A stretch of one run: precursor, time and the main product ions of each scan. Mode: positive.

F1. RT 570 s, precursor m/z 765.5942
184.072 100
185.075 25
186.076 10

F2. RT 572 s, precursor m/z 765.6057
184.072 100
185.075 25
186.076 11

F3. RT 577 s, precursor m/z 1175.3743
146.982 13
184.072 100
185.077 5
599.503 8
600.512 6
723.491 12
760.586 14
761.587 10
782.568 30
783.575 16
804.563 5
808.571 4
810.603 7

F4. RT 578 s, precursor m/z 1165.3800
146.981 14
184.072 100
185.072 6
599.502 9
723.498 10
760.588 10
761.575 7
782.572 31
783.566 16
784.578 5
808.584 6

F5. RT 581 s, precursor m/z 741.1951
147.063 5
149.044 16
167.054 23
168.053 4
169.049 4
184.072 100
225.043 15
239.094 23
281.049 12
285.009 10
299.060 68
300.060 15
301.060 10
341.015 6
344.976 13
355.071 10
359.028 32
360.029 10
361.024 6
415.033 15

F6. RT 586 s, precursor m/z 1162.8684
146.980 15
184.071 100
185.074 10
577.515 5
599.496 16
600.505 8
723.493 15
724.500 10
760.579 9
761.564 5
780.555 7
782.567 50
783.572 25
784.587 7
808.580 7

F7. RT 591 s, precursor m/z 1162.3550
86.091 5
146.980 29
184.071 100
185.076 5
599.501 13
600.508 4
723.492 24
724.505 4
760.587 13
761.590 8
780.548 10
781.548 4
782.565 68
783.567 40
784.573 9
786.605 6
808.589 4

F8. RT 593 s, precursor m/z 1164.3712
146.980 33
184.071 100
185.077 8
577.516 9
599.495 10
600.496 5
723.499 19
724.496 6
760.589 10
761.587 8
780.542 6
782.569 45
783.572 23
784.575 6
808.595 5

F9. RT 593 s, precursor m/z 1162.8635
146.981 16
184.073 100
185.074 4
577.520 7
599.495 17
721.478 4
723.498 22
724.497 10
760.589 15
761.594 7
780.546 8
782.566 49
783.570 29
784.580 11
808.580 10

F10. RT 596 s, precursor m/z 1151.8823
146.980 7
184.072 100
185.077 5
599.504 5
723.497 8
760.584 18
761.590 10
782.568 27
783.575 12

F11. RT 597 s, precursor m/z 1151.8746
146.981 9
184.072 100
185.076 6
599.507 6
723.493 11
760.581 15
761.587 9
780.559 4
782.566 27
783.564 16
784.569 6

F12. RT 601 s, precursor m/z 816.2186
147.062 6
149.043 15
167.054 26
184.072 95
185.075 12
186.078 6
221.083 15
225.042 24
239.093 57
240.093 10
241.091 8
266.998 5
281.051 18
285.008 34
286.008 7
287.007 7
299.061 83
300.064 17
301.057 9
303.021 5
341.018 7
344.974 13
355.068 100
356.068 32
357.069 19
359.028 30
360.023 9
361.026 5
373.079 5
374.081 4
400.984 5
415.037 18
416.033 7
418.994 11
429.085 8
430.091 5

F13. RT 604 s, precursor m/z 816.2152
167.055 8
184.071 100
185.075 11
186.081 4
225.043 9
239.095 11
281.047 4
285.006 6
299.061 12
300.062 5
355.071 15
356.073 6
359.023 7

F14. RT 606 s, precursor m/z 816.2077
184.072 100
185.073 13
239.095 5
285.007 4
299.059 9
355.065 13

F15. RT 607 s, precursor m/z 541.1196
151.043 2
167.055 3
225.049 3
239.090 3
256.261 4
281.059 2
281.296 4
282.280 13
283.047 2
283.283 12
284.284 3
286.072 2
299.063 4
299.297 2
300.063 5
301.054 8
302.066 4
311.286 3
328.956 2
344.980 2
345.981 2
346.980 2
541.121 100

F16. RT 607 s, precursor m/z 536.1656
147.061 8
149.043 14
167.055 55
168.057 6
221.083 4
223.057 4
225.042 13
239.093 22
281.050 17
281.296 8
282.047 4
282.278 52
283.046 5
283.281 9
285.020 5
299.062 100
299.306 15
300.060 28
301.058 14
326.965 10
344.973 23
359.024 16
360.031 5
415.036 13
416.034 8
417.023 4

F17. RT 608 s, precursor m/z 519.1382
147.066 5
149.046 14
167.054 26
168.052 6
169.047 4
207.027 4
221.085 5
225.042 14
239.092 17
281.054 20
282.056 10
283.030 6
299.060 100
300.063 21
301.061 20
326.965 6
344.977 17
345.975 4
359.027 12
360.024 4
362.021 4
415.037 7

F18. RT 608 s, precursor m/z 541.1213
149.035 2
167.053 7
224.064 2
241.099 2
256.266 2
281.049 2
281.294 2
282.282 7
283.047 5
283.279 7
285.025 2
299.059 6
299.297 2
300.064 9
300.309 4
301.057 9
302.046 2
344.994 2
346.977 5
347.970 2
348.967 2
417.028 2
505.111 2
541.121 100

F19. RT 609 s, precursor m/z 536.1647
147.064 5
149.041 22
167.053 50
168.051 6
223.062 6
225.044 11
239.092 11
240.096 5
281.050 21
281.293 15
282.050 4
282.280 80
283.027 12
283.283 15
299.060 100
299.304 16
300.061 32
301.053 6
326.959 9
344.973 29
345.982 6
359.026 14
415.041 12
416.038 6
417.033 5

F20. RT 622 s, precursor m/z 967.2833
149.043 7
167.053 10
221.082 7
223.063 14
225.041 17
239.094 29
240.092 5
241.091 4
281.050 10
285.012 21
286.006 5
287.008 4
295.103 6
297.080 5
299.060 41
300.058 11
341.018 6
355.068 100
356.068 36
357.065 20
359.027 48
360.029 19
361.027 9
371.100 41
372.102 13
373.084 13
415.033 7
416.031 6
429.090 50
430.087 22
431.086 11
445.117 14

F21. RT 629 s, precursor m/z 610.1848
147.065 6
149.042 10
167.054 28
221.084 16
225.043 8
239.094 59
240.095 12
241.093 5
266.998 10
281.051 10
283.027 5
285.008 56
286.009 12
287.011 8
299.061 57
300.063 14
301.061 6
303.020 6
310.309 4
344.976 10
355.069 100
356.070 38
357.068 17
373.077 5
400.986 9
415.034 9
416.038 5
418.996 20
419.992 6
420.993 4

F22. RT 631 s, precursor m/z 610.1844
149.044 15
167.054 25
168.054 4
221.084 17
225.043 9
239.094 60
240.095 11
241.092 5
266.998 13
281.050 10
285.009 59
286.009 13
287.006 8
299.060 58
300.062 14
301.059 7
303.022 5
344.975 10
355.069 100
356.070 36
357.067 17
373.078 4
400.984 10
415.035 10
418.995 20
419.995 8
420.991 5

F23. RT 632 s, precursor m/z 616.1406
167.054 29
168.057 8
169.049 7
223.082 21
227.043 8
239.095 41
240.096 35
241.093 42
242.095 13
267.997 6
268.993 7
269.995 6
283.036 9
285.014 11
286.009 32
287.005 30
288.010 17
289.005 10
299.061 23
300.061 35
301.058 30
302.060 21
303.064 7
346.983 9
347.975 9
355.066 17
356.074 30
357.066 60
358.067 56
359.055 23
402.985 6
420.994 23
421.994 15
422.993 8
492.057 7
616.142 100

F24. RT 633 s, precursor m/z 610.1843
147.065 4
149.044 16
167.054 36
221.083 16
225.042 9
239.094 72
240.094 15
241.094 6
266.998 12
281.050 13
285.009 72
286.008 17
287.009 7
299.060 61
300.060 16
301.059 10
303.022 5
344.975 12
355.068 100
356.070 38
357.066 17
359.031 5
373.080 8
400.986 11
401.984 4
415.036 11
418.994 23
419.997 8
420.992 5

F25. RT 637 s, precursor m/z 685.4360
684.427 7
685.307 5
685.355 4
685.438 100
685.543 6

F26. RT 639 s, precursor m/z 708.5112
383.129 7
439.196 17
440.212 6
495.266 99
496.270 29
551.253 8
551.328 100
552.334 39
553.337 8
607.392 91
608.394 30
609.389 5
663.455 52
664.451 23
665.450 7
708.520 6

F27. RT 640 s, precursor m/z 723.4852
439.184 4
439.221 6
495.261 65
496.263 11
551.242 5
551.324 45
552.331 14
607.392 32
608.395 20
609.403 6
663.456 14
664.461 5
685.437 100
686.436 26

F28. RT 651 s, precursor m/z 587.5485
587.482 10
587.552 100

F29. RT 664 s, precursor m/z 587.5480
587.432 4
587.549 100

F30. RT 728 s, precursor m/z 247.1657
107.056 14
108.054 6
124.084 100
125.089 5
148.085 37
149.084 12
161.107 4
165.112 11

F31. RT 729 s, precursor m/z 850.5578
86.096 5
146.981 88
184.072 28
467.249 6
575.504 8
577.521 24
578.522 9
597.485 10
599.502 42
600.507 18
721.481 13
722.475 5
723.494 57
724.498 24
725.494 6
780.555 26
781.558 15
782.444 4
782.570 100
783.573 51
784.574 12

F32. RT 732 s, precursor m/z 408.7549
86.094 20
124.998 43
130.999 23
132.994 11
136.995 10
140.983 14
142.999 20
153.020 14
154.999 10
157.013 19
163.014 100
167.035 11
170.994 23
171.029 12
172.990 9
174.989 37
176.984 18
181.025 27
181.051 12
184.073 88
185.009 40
187.005 12
189.005 59
191.001 25
199.025 18
201.018 11
203.022 21
205.017 9
240.101 10
258.006 9
333.146 14
335.164 33
336.174 10
337.174 17
353.177 9
355.192 26

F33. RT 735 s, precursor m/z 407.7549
86.096 26
124.998 49
130.999 11
136.996 8
151.016 9
163.014 100
170.993 8
174.989 18
178.977 8
181.024 24
184.071 76
185.008 15
189.004 27
191.000 13
192.995 9
199.023 12
203.019 9
214.938 11
240.100 9
241.049 9
255.065 16
256.005 20
257.083 10
283.106 8
329.174 8
331.138 13
333.151 44
334.161 9
335.165 91
336.169 20
337.181 32
351.160 12
353.176 28
354.195 15
355.193 74
356.197 11

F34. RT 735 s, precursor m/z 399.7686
86.096 6
115.962 4
124.997 10
163.014 30
181.025 7
184.071 16
216.975 7
295.191 6
313.204 16
319.192 17
320.197 4
321.208 30
322.212 4
331.216 27
337.204 47
338.208 7
339.218 100
340.222 17
357.230 17

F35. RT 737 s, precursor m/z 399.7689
86.095 9
115.959 11
124.997 15
133.970 6
163.014 30
181.024 8
184.072 22
216.978 7
247.932 4
295.191 6
313.203 18
319.194 16
321.207 27
331.215 26
337.203 44
338.207 10
339.219 100
340.224 19
341.223 7
357.228 18

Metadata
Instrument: maXis
Run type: blank
Dataset: S aureus infection biomarkers
Repository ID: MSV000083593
